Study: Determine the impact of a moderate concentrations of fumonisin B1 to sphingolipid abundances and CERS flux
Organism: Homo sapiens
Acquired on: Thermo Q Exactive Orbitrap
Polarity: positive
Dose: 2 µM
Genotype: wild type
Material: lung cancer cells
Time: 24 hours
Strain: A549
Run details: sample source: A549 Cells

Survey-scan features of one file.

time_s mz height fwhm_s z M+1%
657 880.592 9.8e6 6 1 53
657 863.565 4.0e6 6 1 48
657 897.623 3.0e6 5 1 59
659 693.600 1.1e7 5 1 37
659 651.535 4.4e6 6 1 53
659 805.575 4.3e6 6 1 48
659 928.591 3.9e6 5 1 52
659 647.422 3.5e6 4 1 42
659 675.590 8.7e6 5 1 39
659 513.537 3.4e6 4 1 34
659 1652.096 2.2e6 4 1 79
660 778.538 9.1e6 12 1 51
660 909.547 7.7e6 8 1 50
660 1774.123 3.0e6 5 1 130
660 692.523 2.2e7 5 1 37
660 728.523 3.3e6 18 - -
661 627.535 1.1e8 6 1 47
661 904.591 8.7e7 6 1 55
661 887.565 3.6e7 6 1 56
661 1791.150 7.2e6 4 1 107
661 839.554 5.7e6 7 1 50
662 774.281 4.2e6 5 1 31
662 649.402 2.5e6 5 1 47
663 632.277 1.6e7 4 1 25
663 620.566 7.8e6 9 1 44
663 531.408 4.1e6 4 1 30
663 649.303 3.4e6 5 1 26
663 809.606 3.3e6 5 1 51
663 754.538 2.3e7 6 1 46
663 1702.112 4.2e6 4 1 86
663 1678.112 2.6e6 7 1 82
664 730.538 8.4e7 11 1 44
664 815.554 3.6e7 6 1 43
664 791.554 1.5e7 10 1 42
664 812.544 7.8e6 6 1 56
665 788.544 3.5e6 12 1 66
665 664.528 9.4e6 5 1 40
665 742.311 8.0e6 5 1 31
665 873.623 4.1e6 5 1 45
665 856.596 2.3e6 5 1 56
666 759.338 2.4e6 4 1 38
666 837.534 2.2e6 6 1 47
667 804.554 1.3e7 7 1 48
667 930.607 5.0e6 5 1 48
667 752.520 2.2e6 10 1 43
667 653.550 5.6e6 5 1 50
668 781.575 8.3e6 5 1 43
668 779.554 6.1e6 6 - -
669 720.545 3.4e6 8 1 20
669 776.297 3.3e6 4 1 25
669 718.538 3.6e7 8 - -
669 841.569 3.5e6 6 1 45
669 591.535 3.1e6 7 - -
670 723.569 5.0e7 5 1 43
670 722.563 2.1e6 4 - -
671 596.566 1.6e7 5 1 43
671 785.606 5.4e6 4 1 48
671 719.541 1.5e7 8 - -
671 831.590 3.1e6 5 1 56
673 681.523 5.7e6 5 1 36
673 690.544 3.5e6 8 1 41
674 703.575 4.6e8 5 1 48
674 1406.143 8.8e6 3 1 96
674 646.582 3.5e6 9 1 36
674 725.557 1.9e7 5 1 45
674 1483.122 2.0e6 5 1 105
675 817.570 8.8e6 7 - -
675 854.570 6.4e6 5 1 56
675 814.560 3.1e6 5 - -
676 767.554 3.4e6 5 - -
676 1409.107 8.0e6 4 1 80
677 1486.086 5.5e6 4 1 104
677 802.536 3.7e6 5 1 45
677 1436.070 2.1e6 4 1 89
677 780.554 9.2e7 6 1 49
677 728.520 1.7e7 5 1 41
677 1412.070 1.4e7 4 1 86
678 706.538 4.6e8 6 1 43
678 629.550 2.5e7 5 1 44
678 906.607 1.7e7 5 1 55
678 1595.111 2.3e6 4 1 105
678 1571.111 2.0e6 4 1 88
679 882.607 1.1e7 5 1 49
679 759.338 7.9e6 5 1 29
679 889.580 6.6e6 5 1 62
679 865.580 6.0e6 5 1 49
679 887.562 2.6e6 4 1 48
679 911.562 2.3e6 5 1 64
679 742.311 2.3e7 6 1 29
679 738.507 5.0e6 6 1 52
679 1682.143 2.7e6 4 1 85
680 768.554 9.4e6 6 1 42
680 830.569 7.7e6 7 1 52
680 605.550 4.4e7 7 1 45
680 1499.101 2.1e6 4 1 79
681 744.554 2.8e7 9 1 41
681 1658.144 2.5e6 4 1 81
681 790.559 3.3e7 6 1 56
681 1586.132 7.3e6 4 1 79
681 1583.123 3.9e6 4 1 109
